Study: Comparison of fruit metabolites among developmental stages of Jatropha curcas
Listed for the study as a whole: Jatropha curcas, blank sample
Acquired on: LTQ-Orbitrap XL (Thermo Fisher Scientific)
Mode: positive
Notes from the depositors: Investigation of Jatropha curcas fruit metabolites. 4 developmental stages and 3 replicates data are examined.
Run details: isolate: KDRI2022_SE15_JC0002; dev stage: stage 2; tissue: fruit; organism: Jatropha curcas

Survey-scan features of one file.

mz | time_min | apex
311.221 | 31.02 | 8.7e4
492.272 | 31.02 | 6.4e4
498.269 | 31.05 | 3.3e5
293.211 | 31.05 | 1.7e5
158.003 | 31.12 | 6.5e5
173.117 | 31.18 | 1.2e5
1073.256 | 31.28 | 9.7e4
1118.722 | 31.31 | 1.7e5
185.101 | 31.31 | 8.1e4
661.488 | 31.34 | 5.7e5
353.230 | 31.34 | 5.7e5
313.237 | 31.34 | 5.0e5
683.470 | 31.34 | 3.5e5
205.614 | 31.34 | 2.6e5
401.211 | 31.34 | 1.9e5
685.446 | 31.34 | 1.7e5
277.216 | 31.34 | 1.7e5
369.203 | 31.34 | 1.7e5
465.248 | 31.34 | 1.6e5
507.368 | 31.34 | 1.5e5
350.221 | 31.34 | 1.3e5
385.167 | 31.34 | 1.0e5
625.467 | 31.34 | 9.9e4
975.535 | 31.34 | 9.2e4
678.515 | 31.34 | 9.1e4
354.263 | 31.34 | 8.8e4
643.478 | 31.34 | 7.6e4
197.625 | 31.34 | 7.3e4
715.407 | 31.34 | 7.3e4
1075.271 | 31.37 | 7.5e4
1093.282 | 31.47 | 1.1e5
711.337 | 31.50 | 1.3e5
173.117 | 31.53 | 2.5e5
155.107 | 31.53 | 2.0e5
555.292 | 31.57 | 7.0e4
478.292 | 31.66 | 1.7e5
235.175 | 31.66 | 7.5e4
309.167 | 31.69 | 3.8e5
325.141 | 31.69 | 1.0e5
385.258 | 31.69 | 9.3e4
332.243 | 31.69 | 7.8e4
304.211 | 31.69 | 7.5e4
391.187 | 31.69 | 7.3e4
629.222 | 31.72 | 9.3e4
244.190 | 31.75 | 3.5e5
226.180 | 31.78 | 6.4e4
534.318 | 31.96 | 2.3e5
415.197 | 32.00 | 6.9e4
465.224 | 32.03 | 7.9e4
500.285 | 32.09 | 8.8e4
235.185 | 32.12 | 1.3e5
269.175 | 32.18 | 2.8e5
309.167 | 32.18 | 1.1e5
529.300 | 32.18 | 8.6e4
476.277 | 32.37 | 1.7e5
235.175 | 32.43 | 7.1e4
281.175 | 32.59 | 6.0e5
321.167 | 32.59 | 1.2e5
179.143 | 32.65 | 2.9e5
197.154 | 32.69 | 3.1e5
215.164 | 32.69 | 1.9e5
783.067 | 32.69 | 7.4e4
161.132 | 32.69 | 7.3e4
467.240 | 32.72 | 1.5e5
311.221 | 32.72 | 6.5e4
309.206 | 32.75 | 4.0e5
171.149 | 32.75 | 2.8e5
327.216 | 32.75 | 2.7e5
291.195 | 32.75 | 1.2e5
349.198 | 32.75 | 1.0e5
344.243 | 32.75 | 9.1e4
369.227 | 32.87 | 8.5e4
550.313 | 32.87 | 6.4e4
191.164 | 32.91 | 1.6e5
214.180 | 32.91 | 7.3e4
551.853 | 32.97 | 8.3e4
445.222 | 33.06 | 8.6e4
642.312 | 33.06 | 8.3e4
299.185 | 33.06 | 6.7e4
344.243 | 33.09 | 1.9e5
349.198 | 33.09 | 1.2e5
350.232 | 33.09 | 7.3e4
288.289 | 33.13 | 9.1e4
179.143 | 33.19 | 1.0e5
244.263 | 33.22 | 1.7e5
213.148 | 33.25 | 7.3e4
466.292 | 33.28 | 1.7e5
449.266 | 33.32 | 5.4e5
431.255 | 33.38 | 1.2e5
349.237 | 33.45 | 6.7e4
264.159 | 33.51 | 1.6e5
536.334 | 33.54 | 1.8e5
304.284 | 33.54 | 1.7e5
505.214 | 33.60 | 7.5e4
235.176 | 33.63 | 7.9e4
235.185 | 33.63 | 7.5e4
275.200 | 33.66 | 1.6e5
288.289 | 33.69 | 3.8e5
338.277 | 33.69 | 1.5e5
467.240 | 33.69 | 8.8e4
